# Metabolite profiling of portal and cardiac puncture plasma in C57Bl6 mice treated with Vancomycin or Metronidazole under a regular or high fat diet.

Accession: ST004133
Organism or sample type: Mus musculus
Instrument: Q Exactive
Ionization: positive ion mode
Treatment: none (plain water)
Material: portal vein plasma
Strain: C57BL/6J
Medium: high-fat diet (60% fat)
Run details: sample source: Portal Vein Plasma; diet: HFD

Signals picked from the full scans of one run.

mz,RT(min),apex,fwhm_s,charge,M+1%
137.059,1.66,1.4e5,4,-,-
473.308,1.66,1.9e6,4,1,24
446.308,1.66,1.1e6,6,1,24
648.390,1.66,7.3e5,4,1,32
223.168,1.66,6.4e5,5,1,17
221.152,1.66,5.8e5,4,1,15
487.324,1.66,3.8e5,2,-,-
578.256,1.66,3.8e5,4,1,30
495.290,1.66,3.3e5,3,1,31
297.240,1.66,2.8e5,6,-,-
144.981,1.66,2.7e5,1,-,-
303.229,1.66,2.2e5,4,-,-
667.361,1.66,2.0e5,3,-,-
461.361,1.66,1.8e5,7,-,-
455.297,1.66,4.9e5,3,-,-
460.296,1.66,3.3e5,2,-,-
521.417,1.66,1.6e5,4,-,-
481.274,1.67,2.9e5,3,1,31
380.223,1.67,2.5e5,3,1,31
581.362,1.67,1.8e5,2,-,-
666.613,1.67,1.0e6,3,1,51
223.987,1.67,7.6e5,4,-,-
285.092,1.67,2.5e5,4,-,-
463.375,1.67,2.1e5,4,-,-
653.346,1.67,1.5e5,2,-,-
567.346,1.67,1.4e5,2,-,-
634.375,1.68,5.9e5,4,1,41
385.344,1.68,2.9e5,4,1,32
590.421,1.68,2.7e5,4,1,34
614.239,1.68,2.7e5,4,-,-
545.366,1.68,2.7e5,4,-,-
147.116,1.68,2.3e5,3,-,-
562.356,1.68,1.9e5,5,-,-
219.209,1.68,1.7e5,2,-,-
189.163,1.68,1.7e5,3,-,-
383.364,1.68,1.5e5,2,-,-
476.319,1.68,2.5e6,4,1,27
459.292,1.68,2.1e6,3,-,-
576.407,1.68,1.9e6,4,1,32
562.391,1.68,1.1e6,4,-,-
502.241,1.68,9.1e5,4,1,30
441.282,1.68,5.4e5,3,1,25
86.096,1.68,3.4e5,1,-,-
175.147,1.68,3.1e5,3,-,-
326.147,1.68,2.4e5,4,-,-
165.090,1.68,2.3e5,6,-,-
527.354,1.68,1.9e5,3,-,-
203.178,1.68,1.9e5,2,-,-
373.271,1.69,1.3e6,3,1,32
243.209,1.69,3.0e5,3,-,-
121.100,1.69,2.7e5,3,-,-
516.350,1.69,2.7e5,5,-,-
149.132,1.69,2.1e5,4,-,-
263.126,1.69,1.5e5,7,-,-
257.225,1.69,1.4e5,3,-,-
81.069,1.69,1.4e5,3,-,-
513.339,1.69,2.3e6,4,1,31
391.282,1.69,2.2e6,3,1,28
620.359,1.69,4.1e5,4,1,40
355.261,1.69,3.2e5,4,1,29
546.361,1.69,2.1e5,4,1,36
648.549,1.69,1.8e5,3,1,59
453.243,1.70,5.7e5,3,1,24
502.334,1.70,4.2e5,5,1,35
563.394,1.70,4.1e5,4,1,22
606.344,1.70,3.0e5,2,-,-
483.232,1.70,2.0e5,2,-,-
320.204,1.70,4.7e5,5,-,-
271.204,1.70,1.9e5,2,-,-
353.245,1.71,2.4e6,3,1,28
413.250,1.71,1.6e6,3,1,27
517.334,1.71,1.1e6,4,-,-
499.323,1.71,8.6e5,3,1,23
413.214,1.71,4.0e5,8,-,-
418.276,1.71,3.8e5,7,-,-
440.231,1.71,3.3e5,3,-,-
325.250,1.71,2.1e5,3,-,-
345.261,1.71,1.9e5,5,-,-
678.399,1.71,1.6e5,3,-,-
488.319,1.71,1.9e6,5,1,30
418.250,1.71,1.3e6,2,1,17
334.220,1.71,9.7e5,5,1,20
539.316,1.71,4.6e5,4,1,39
475.306,1.71,4.3e5,4,-,-
180.101,1.71,3.6e5,4,-,-
335.234,1.71,2.0e5,3,-,-
611.498,1.71,1.9e5,3,-,-
317.193,1.71,9.4e5,5,1,22
646.535,1.71,9.2e5,3,1,39
522.235,1.71,2.9e5,5,-,-
106.065,1.71,2.5e5,4,-,-
399.235,1.72,2.3e6,3,1,24
439.227,1.72,1.4e6,4,-,-
458.271,1.72,1.3e6,3,1,30
439.264,1.72,1.9e5,3,-,-
592.328,1.72,1.6e5,3,-,-
474.303,1.72,1.6e6,4,-,-
462.200,1.72,5.2e5,3,1,25
362.251,1.72,4.8e5,6,-,-
345.225,1.72,4.1e5,7,-,-
404.260,1.72,3.4e5,6,-,-
449.146,1.72,3.2e5,4,-,-
541.275,1.72,2.3e5,2,-,-
463.228,1.72,1.8e5,2,-,-
391.272,1.72,1.6e5,1,-,-
465.243,1.73,1.3e6,5,1,30
451.227,1.73,6.7e5,5,1,24
331.245,1.73,5.2e5,4,-,-
313.235,1.73,5.1e5,5,-,-
302.230,1.73,4.0e5,5,-,-
418.173,1.73,3.7e5,5,-,-
294.153,1.73,3.0e5,4,-,-
502.262,1.73,1.9e5,6,-,-
471.292,1.73,2.3e6,4,1,30
511.285,1.73,1.3e6,3,1,27
277.126,1.73,1.3e6,4,1,15
425.212,1.73,8.5e5,3,1,24
518.332,1.73,4.6e5,5,-,-
203.090,1.73,3.4e5,4,-,-
390.246,1.73,2.6e5,5,-,-
301.152,1.73,1.9e5,3,-,-
563.209,1.73,1.8e5,2,-,-
636.623,1.73,1.7e5,2,-,-
430.240,1.74,7.3e5,3,1,29
361.239,1.74,6.5e5,5,-,-
399.271,1.74,4.2e5,4,-,-
348.235,1.74,3.7e5,7,-,-
157.049,1.74,2.2e5,5,-,-
385.219,1.74,1.5e6,4,1,24
437.212,1.74,8.8e5,5,1,28
648.624,1.74,8.5e5,3,1,46
490.307,1.74,7.5e5,3,-,-
306.189,1.74,6.7e5,5,-,-
411.196,1.74,6.0e5,3,1,26
388.158,1.74,5.1e5,4,-,-
372.153,1.74,3.8e5,3,-,-
214.121,1.74,3.8e5,3,-,-
129.090,1.74,3.5e5,5,-,-
343.126,1.74,3.1e5,5,-,-
650.640,1.74,3.1e5,4,1,58
113.059,1.74,2.9e5,6,-,-
219.194,1.74,2.8e5,4,-,-
385.292,1.74,2.3e5,3,-,-
449.327,1.74,1.8e5,4,-,-
332.249,1.74,1.6e5,2,-,-
267.170,1.75,2.0e6,3,1,17
256.189,1.75,1.9e6,3,-,-
317.230,1.75,1.5e6,4,1,20
431.297,1.75,9.6e5,5,-,-
371.204,1.75,8.4e5,3,1,19
385.256,1.75,7.9e5,3,-,-
273.215,1.75,3.3e5,2,-,-
388.266,1.75,3.0e5,5,-,-
265.102,1.75,2.9e5,3,-,-
120.044,1.75,2.1e5,4,-,-
98.984,1.75,1.6e5,2,-,-
316.135,1.75,1.5e5,2,-,-
497.269,1.75,1.8e6,3,1,28
420.293,1.75,1.1e6,3,1,24
299.219,1.75,1.0e6,4,-,-
217.142,1.75,4.6e5,3,-,-
411.234,1.75,4.4e5,4,-,-
205.142,1.75,4.2e5,3,-,-
211.108,1.75,3.6e5,4,-,-
238.179,1.75,3.1e5,4,-,-
630.613,1.75,2.5e5,3,-,-
287.220,1.75,2.0e5,4,-,-
375.199,1.76,1.5e6,3,1,17
622.608,1.76,8.8e5,3,1,48
156.137,1.76,8.8e5,3,-,-
425.249,1.76,4.6e5,5,-,-
620.593,1.76,3.8e5,3,-,-
374.251,1.76,3.7e5,4,-,-
157.121,1.76,3.6e5,5,-,-
255.194,1.76,2.9e5,5,-,-
604.598,1.76,2.4e5,3,-,-
288.215,1.76,2.3e5,5,-,-
376.230,1.76,2.0e5,3,-,-
401.251,1.76,2.0e5,4,-,-
243.194,1.76,1.9e5,3,-,-
560.229,1.76,1.8e5,2,-,-
455.261,1.76,1.7e5,3,-,-
129.127,1.76,1.7e5,3,-,-
281.209,1.76,1.6e5,4,-,-
138.054,1.76,1.4e5,2,-,-
359.157,1.76,1.4e5,2,-,-
461.272,1.76,2.0e6,3,1,25
346.220,1.76,1.6e6,5,1,22
406.277,1.76,1.5e6,3,1,30
371.240,1.76,1.3e6,3,1,22
389.251,1.76,8.6e5,4,-,-
403.266,1.76,8.3e5,4,-,-
178.085,1.76,7.8e5,3,-,-
279.111,1.76,4.2e5,4,-,-
242.174,1.76,4.0e5,3,-,-
174.148,1.76,4.0e5,3,-,-
139.111,1.76,3.8e5,5,-,-
416.225,1.76,3.7e5,3,-,-
397.181,1.76,3.4e5,2,-,-
357.188,1.76,2.9e5,3,-,-
